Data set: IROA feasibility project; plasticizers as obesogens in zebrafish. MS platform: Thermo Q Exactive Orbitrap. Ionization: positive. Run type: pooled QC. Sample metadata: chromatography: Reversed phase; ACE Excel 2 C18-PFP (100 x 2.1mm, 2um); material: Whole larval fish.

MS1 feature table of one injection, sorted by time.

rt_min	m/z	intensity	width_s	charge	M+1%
0.65	611.111	6.0e4	1	-	-
0.65	95.043	6.0e4	3	-	-
0.65	108.074	5.9e4	3	-	-
0.65	90.066	5.9e4	2	-	-
0.65	80.068	5.4e4	4	-	-
0.65	473.136	5.2e4	1	-	-
0.65	397.041	5.1e4	2	-	-
0.65	629.174	4.4e4	1	-	-
0.65	209.977	3.7e4	2	-	-
0.65	181.066	3.6e4	1	-	-
0.65	240.084	3.6e4	2	-	-
0.66	176.964	4.8e4	3	-	-
0.66	292.013	4.4e4	2	-	-
0.66	272.120	1.4e5	1	-	-
0.66	220.107	1.3e5	1	-	-
0.66	288.094	5.8e4	1	-	-
0.66	271.119	5.6e4	1	-	-
0.66	324.134	5.5e4	1	-	-
0.66	135.972	4.3e4	3	-	-
0.67	225.063	3.6e5	1	-	-
0.67	182.108	1.8e5	2	-	-
0.67	253.047	1.7e5	2	-	-
0.67	184.067	1.6e5	2	-	-
0.67	259.055	1.0e5	2	-	-
0.67	234.122	9.3e4	1	-	-
0.67	286.135	7.2e4	2	-	-
0.67	167.092	7.0e4	2	-	-
0.67	311.067	6.7e4	2	-	-
0.67	293.112	6.7e4	2	-	-
0.67	198.083	5.9e4	1	-	-
0.67	246.037	4.7e4	2	-	-
0.67	302.110	3.7e4	1	-	-
0.67	224.058	3.5e4	1	-	-
0.67	118.066	3.5e5	3	-	-
0.67	235.091	2.0e5	1	-	-
0.67	192.083	1.3e5	1	-	-
0.67	245.130	1.3e5	1	-	-
0.67	239.148	1.1e5	1	-	-
0.67	291.163	9.8e4	1	-	-
0.67	198.125	9.5e4	1	-	-
0.67	261.103	7.0e4	1	-	-
0.67	117.065	6.3e4	3	-	-
0.67	208.056	6.2e4	1	-	-
0.67	222.093	6.1e4	1	-	-
0.67	191.082	4.3e4	1	-	-
0.67	79.520	4.2e4	3	-	-
0.67	251.064	4.1e4	2	-	-
0.67	290.161	3.5e4	1	-	-
0.67	110.071	3.3e5	5	-	-
0.67	253.148	2.5e5	2	-	-
0.67	208.083	2.4e5	2	-	-
0.67	234.143	2.0e5	1	-	-
0.67	203.109	1.4e5	1	-	-
0.67	104.992	1.4e5	2	-	-
0.67	395.190	1.1e5	1	-	-
0.67	140.020	9.1e4	1	-	-
0.67	148.998	8.6e4	1	-	-
0.67	157.074	8.5e4	2	-	-
0.67	186.134	7.4e4	1	-	-
0.67	82.048	7.0e4	2	-	-
0.67	183.989	5.6e4	2	-	-
0.67	160.506	5.4e4	1	-	-
0.67	104.030	5.0e4	2	-	-
0.67	228.082	3.9e4	2	-	-
0.67	180.126	3.7e4	2	-	-
0.67	128.035	3.6e4	1	-	-
0.68	163.063	3.0e5	1	-	-
0.68	166.017	2.1e5	2	-	-
0.68	86.065	1.9e5	1	-	-
0.68	206.082	1.8e5	1	-	-
0.68	378.212	1.3e5	2	-	-
0.68	211.127	1.2e5	2	-	-
0.68	150.536	1.0e5	1	-	-
0.68	151.052	9.1e4	1	-	-
0.68	287.032	8.9e4	1	-	-
0.68	133.544	8.8e4	1	-	-
0.68	310.195	7.9e4	1	-	-
0.68	111.039	7.7e4	1	-	-
0.68	257.071	7.5e4	2	-	-
0.68	143.052	7.2e4	1	-	-
0.68	191.110	5.8e4	1	-	-
0.68	163.116	5.7e4	1	-	-
0.68	252.154	5.2e4	1	-	-
0.68	137.987	5.1e4	1	-	-
0.68	286.025	4.4e4	1	-	-
0.68	220.130	3.7e4	2	-	-
0.68	151.983	3.6e4	1	-	-
0.68	271.060	3.4e5	1	1	9
0.68	203.129	1.3e5	2	-	-
0.68	176.115	1.2e5	2	-	-
0.68	251.075	1.2e5	1	-	-
0.68	121.012	9.6e4	1	-	-
0.68	235.101	8.1e4	1	-	-
0.68	138.038	7.9e4	1	-	-
0.68	70.065	4.7e4	2	-	-
0.68	198.001	4.0e4	2	-	-
0.68	90.027	3.8e4	1	-	-
0.68	120.011	3.7e4	2	-	-
0.68	253.072	3.6e4	1	-	-
0.68	173.097	3.5e4	2	-	-
0.69	86.065	2.8e5	1	-	-
0.69	133.077	2.5e5	2	1	9
0.69	151.087	1.4e5	2	-	-
0.69	113.053	1.3e5	2	-	-
0.69	131.064	1.2e5	2	-	-
0.69	128.032	1.1e5	2	-	-
0.69	245.056	1.0e5	2	-	-
0.69	263.012	1.0e5	2	-	-
0.69	104.075	7.7e4	2	-	-
0.69	154.012	7.6e4	1	-	-
0.69	373.208	5.5e4	1	-	-
0.69	150.040	5.4e4	2	-	-
0.69	146.061	5.1e4	1	-	-
0.69	318.131	4.5e4	1	-	-
0.69	289.070	4.2e4	2	-	-
0.69	277.004	4.1e4	1	-	-
0.69	159.992	4.1e4	2	-	-
0.69	131.029	3.7e4	2	-	-
0.69	89.053	3.5e4	2	-	-
0.69	197.100	1.6e5	2	-	-
0.69	115.063	1.1e5	2	-	-
0.69	186.102	9.1e4	2	-	-
0.69	190.002	8.9e4	3	-	-
0.69	80.948	5.6e4	3	-	-
0.70	233.122	1.3e5	1	-	-
0.70	121.072	4.3e4	2	-	-
0.70	148.004	2.0e5	2	-	-
0.70	96.063	3.5e4	2	-	-
0.70	116.034	3.5e5	3	1	5
0.70	156.026	2.8e5	2	1	6
0.70	88.039	2.4e5	3	-	-
0.70	116.053	2.3e5	10	-	-
0.70	74.023	9.2e4	4	-	-
0.70	217.997	7.2e4	3	-	-
0.70	403.093	5.1e4	2	-	-
0.71	192.074	2.1e5	2	-	-
0.71	171.089	2.0e5	3	-	-
0.71	249.094	1.7e5	2	1	10
0.71	96.068	6.9e4	6	-	-
0.71	312.978	5.8e4	3	-	-
0.71	330.991	5.0e4	3	-	-
0.71	81.044	4.6e4	2	-	-
0.71	342.006	3.5e4	2	-	-
0.71	174.007	6.7e4	2	-	-
0.71	311.065	6.0e4	2	-	-
0.71	189.959	4.1e4	3	-	-
0.71	443.097	3.4e4	2	-	-
0.72	252.969	1.0e5	2	-	-
0.72	350.029	6.4e4	2	-	-
0.72	284.979	6.0e4	2	-	-
0.72	112.036	5.6e4	2	-	-
0.72	336.049	4.4e4	2	-	-
0.72	306.040	4.3e4	2	-	-
0.72	198.981	4.1e4	3	-	-
0.72	322.035	3.5e4	3	-	-
0.72	142.047	1.8e5	2	-	-
0.72	216.992	1.4e5	3	-	-
0.72	115.957	8.5e4	3	-	-
0.72	222.052	7.1e4	2	2	17
0.72	254.044	7.1e4	2	-	-
0.72	256.985	5.8e4	2	-	-
0.72	132.984	5.6e4	3	-	-
0.72	168.961	5.5e4	3	-	-
0.72	81.044	3.7e4	2	-	-
0.72	154.047	2.0e5	2	-	-
0.72	106.086	1.3e5	2	-	-
0.72	163.018	1.0e5	2	-	-
0.72	216.017	5.4e4	2	-	-
0.72	151.937	4.5e4	4	-	-
0.72	240.019	4.2e4	2	-	-
0.72	213.047	3.6e4	2	-	-
0.73	74.060	2.8e5	4	-	-
0.73	269.018	2.3e5	3	-	-
0.73	152.082	1.8e5	3	-	-
0.73	174.953	1.6e5	4	-	-
0.73	191.013	1.5e5	3	1	19
0.73	149.940	1.4e5	4	-	-
0.73	244.986	1.0e5	3	-	-
0.73	204.017	8.6e4	2	-	-
0.73	207.007	6.9e4	3	-	-
0.73	287.028	5.0e4	3	-	-
0.73	151.045	4.1e4	2	-	-
0.73	215.016	4.1e4	3	-	-
0.73	119.082	2.0e5	3	-	-
0.73	86.060	8.6e4	2	-	-
0.73	346.950	8.4e4	2	-	-
0.73	180.077	6.9e4	3	-	-
0.73	364.960	6.6e4	2	-	-
0.73	242.982	6.0e4	2	-	-
0.73	304.024	4.7e4	2	-	-
0.73	142.550	4.1e4	1	-	-
0.74	203.052	3.7e4	2	-	-
0.74	220.056	5.0e4	1	-	-
0.74	325.081	3.7e4	2	-	-
0.74	149.047	1.7e5	2	-	-
0.74	170.042	1.5e5	2	-	-
0.74	84.044	1.2e5	2	-	-
0.74	109.076	9.2e4	3	-	-
0.74	229.061	7.8e4	2	2	24
0.74	234.108	7.0e4	2	-	-
0.74	119.045	6.4e4	2	-	-
0.74	99.513	4.4e4	17	-	-
0.75	112.555	1.7e5	2	-	-
0.75	127.080	1.0e5	2	-	-
0.75	118.984	5.8e4	14	-	-
0.75	158.052	5.1e4	2	-	-
0.75	75.536	4.2e4	2	-	-
0.75	153.066	4.0e4	2	-	-
0.75	130.966	3.0e5	64	-	-
0.75	168.113	2.3e5	2	1	8
0.75	82.537	1.8e5	2	-	-
0.75	194.092	1.2e5	2	-	-
0.75	186.956	1.1e5	65	-	-
0.75	224.102	1.1e5	2	-	-
0.75	144.992	9.7e4	63	-	-
0.75	183.988	8.6e4	64	-	-
0.75	160.555	5.1e4	2	-	-
0.76	127.989	8.1e4	64	-	-
0.76	79.520	7.8e4	3	-	-
0.76	114.971	5.0e4	64	-	-
0.76	142.976	3.9e4	2	-	-
0.76	98.512	1.7e5	18	-	-
0.76	150.112	8.7e4	2	-	-
0.76	156.966	5.4e4	51	-	-
0.76	177.100	7.3e4	2	-	-
0.76	70.065	5.9e4	3	-	-
0.76	223.987	5.7e4	65	-	-
0.76	114.055	4.8e4	9	-	-
0.76	133.097	4.7e4	3	-	-
0.76	164.109	4.2e4	2	-	-
0.77	125.539	1.4e5	2	-	-
0.77	113.071	1.2e5	2	-	-
0.77	137.047	5.7e4	2	-	-
0.77	116.534	5.3e4	3	-	-
0.77	260.054	4.9e4	2	-	-
0.77	113.964	2.0e5	64	-	-
0.77	104.528	1.1e5	2	-	-
0.77	93.055	4.7e4	2	-	-
0.78	115.037	1.6e5	2	-	-
0.78	139.964	1.5e5	64	-	-
0.78	95.523	9.2e4	2	-	-
0.78	177.007	8.2e4	2	-	-
0.78	167.074	7.8e4	2	-	-
0.78	118.061	6.1e4	2	-	-
0.78	90.503	4.3e4	4	-	-
0.78	82.537	1.8e5	2	-	-
0.78	192.979	3.6e4	2	-	-
0.79	79.520	9.8e4	5	-	-
0.79	164.128	6.6e4	2	-	-
0.79	121.105	4.3e4	2	-	-
0.79	90.092	4.6e4	2	-	-
0.79	126.052	2.6e5	2	1	5
0.79	188.022	3.6e4	2	-	-
0.80	105.068	5.2e4	2	-	-
0.81	91.024	9.1e4	63	-	-
0.82	82.537	1.8e5	3	-	-
0.82	148.976	2.7e5	64	-	-
0.82	171.992	2.2e5	65	-	-
0.82	92.522	1.9e5	64	-	-
0.83	115.087	8.3e4	3	-	-
0.83	137.068	4.7e4	2	-	-
0.83	164.994	5.2e4	65	-	-
0.83	128.951	3.6e4	64	-	-
0.84	104.107	8.9e4	3	-	-
0.84	91.524	6.0e4	63	-	-
0.84	138.052	3.4e5	2	1	4
0.84	70.065	2.7e5	2	1	6
0.84	117.068	7.3e4	2	-	-
0.84	82.023	3.9e4	7	-	-
0.85	97.029	1.3e5	19	-	-
0.85	108.536	9.5e4	1	-	-
0.85	365.106	9.1e4	2	-	-
0.85	200.044	6.1e4	2	-	-
0.85	127.039	4.2e4	3	-	-
0.85	185.023	4.0e4	22	-	-
0.85	154.518	3.4e4	2	-	-
0.86	180.990	9.7e4	64	-	-
0.86	211.551	4.1e4	2	2	31
0.87	156.042	2.7e5	8	1	5
0.87	148.039	4.7e4	62	-	-
0.88	104.045	3.6e4	8	-	-
0.89	173.051	2.1e5	2	1	5
0.89	82.537	2.0e5	3	-	-
0.89	88.525	1.1e5	65	-	-
0.89	82.026	1.8e5	64	-	-
0.89	151.035	1.7e5	64	-	-
0.89	252.174	1.6e5	1	1	11
0.89	139.067	1.6e5	2	-	-
0.89	291.165	1.5e5	1	-	-
0.89	269.184	1.3e5	1	-	-
0.89	274.156	1.1e5	2	-	-
0.89	79.520	1.0e5	58	-	-
0.89	184.057	9.4e4	2	-	-
0.89	93.074	5.0e4	2	-	-
0.89	97.968	4.2e4	64	-	-
0.89	140.995	3.6e4	63	-	-
0.89	136.093	2.8e5	2	1	2
0.89	154.967	4.7e4	65	-	-
0.89	134.089	3.8e4	3	-	-
0.89	154.941	3.7e4	61	-	-
0.90	270.135	9.8e4	1	-	-
0.90	186.980	8.7e4	64	-	-
0.90	143.959	7.9e4	65	-	-
0.90	90.503	4.9e4	10	-	-
0.91	253.127	1.1e5	3	1	10
0.91	248.154	4.5e4	2	-	-
0.91	140.961	3.9e4	64	-	-
0.91	142.989	3.6e4	26	-	-
0.91	126.052	8.5e4	2	-	-
0.91	129.979	6.4e4	68	-	-
0.91	169.976	6.0e4	64	-	-
0.91	83.536	3.9e4	17	-	-
0.92	86.060	3.4e5	2	1	6
0.92	117.085	2.6e5	3	-	-
0.92	184.985	2.0e5	65	-	-
0.92	132.004	8.4e4	65	-	-
0.92	126.972	4.1e4	65	-	-
0.92	90.550	3.9e4	6	-	-
0.92	105.068	3.6e4	2	-	-
0.92	115.063	2.9e5	3	-	-
0.92	110.009	1.6e5	66	-	-
0.92	177.957	6.4e4	63	-	-
0.92	252.125	4.6e4	2	-	-
0.92	145.954	4.4e4	64	-	-
0.92	137.045	3.8e4	3	-	-
0.92	230.143	3.7e4	2	-	-
0.92	90.092	3.7e4	2	-	-
0.94	100.932	4.0e4	64	-	-
0.94	81.014	6.9e4	22	-	-
0.94	142.962	6.5e4	64	-	-
0.94	155.054	1.1e5	2	-	-
0.94	222.994	5.0e4	2	-	-
0.94	170.973	3.5e4	27	-	-
0.95	118.517	2.6e5	2	-	-
0.95	107.009	7.7e4	2	-	-
0.95	199.987	5.9e4	63	-	-
0.95	97.534	5.1e4	17	-	-
0.95	127.967	4.5e4	57	-	-
0.95	152.947	4.3e4	62	-	-
0.95	299.058	5.3e4	2	-	-
0.96	90.977	9.8e4	19	-	-
0.96	176.998	3.8e4	3	-	-
0.98	176.972	1.7e5	64	-	-
0.98	162.007	1.2e5	63	-	-
0.99	131.974	4.4e4	64	-	-
1.00	82.537	1.7e5	9	-	-
1.01	104.045	3.7e4	53	-	-
1.02	112.534	2.7e5	3	-	-
1.02	163.014	1.9e5	2	-	-
1.02	161.994	3.8e4	3	-	-
1.02	104.983	3.5e4	2	-	-
1.02	180.032	3.4e5	3	1	6
1.02	134.027	2.6e5	2	-	-
1.02	90.028	2.5e5	3	-	-
1.02	135.537	1.8e5	3	-	-
1.02	291.043	9.1e4	2	-	-
1.02	118.032	7.9e4	3	-	-
1.02	117.024	4.1e4	3	-	-
1.03	89.531	1.5e5	3	-	-
1.03	90.037	5.8e4	2	-	-
1.04	102.518	4.4e4	61	-	-
1.06	160.973	4.4e4	63	-	-
1.08	90.976	1.1e5	5	-	-
1.08	97.534	5.2e4	16	-	-
1.09	80.050	5.4e4	5	-	-
1.10	289.119	3.0e5	2	1	12
1.10	267.137	2.2e5	2	1	11
1.11	123.103	5.7e4	2	-	-
1.11	90.548	4.7e4	27	-	-
1.12	237.127	8.6e4	2	1	11
1.16	198.025	5.0e4	2	-	-
1.16	74.096	9.8e4	4	-	-
1.17	121.096	1.3e5	2	-	-
1.17	123.103	8.0e4	2	-	-
1.17	172.977	5.4e4	64	-	-
1.18	392.287	3.6e4	90	-	-
1.19	103.520	3.0e5	2	-	-
1.19	174.991	2.0e5	2	1	5
1.19	170.012	7.7e4	2	-	-
1.19	106.023	6.7e4	2	-	-
1.19	128.986	4.7e4	2	-	-
1.20	193.002	1.3e5	2	-	-
1.20	188.022	9.6e4	2	-	-
1.20	152.002	4.8e4	2	-	-
1.20	135.003	4.5e4	2	-	-
1.20	94.515	4.4e4	2	-	-
1.20	146.997	3.6e4	2	-	-
1.20	115.530	3.5e4	2	-	-
1.22	204.098	2.8e5	2	1	6
1.23	161.003	3.7e4	64	-	-
1.24	193.989	6.7e4	64	-	-
1.24	162.998	3.2e5	64	-	-
1.25	90.020	7.4e4	64	-	-
1.25	102.535	6.2e4	52	-	-
1.26	143.081	3.7e4	3	-	-
1.28	100.029	9.9e4	64	-	-
1.28	82.537	2.1e5	19	-	-
1.28	145.035	1.3e5	63	-	-
1.29	131.081	5.1e4	12	-	-
1.29	195.968	9.7e4	62	-	-
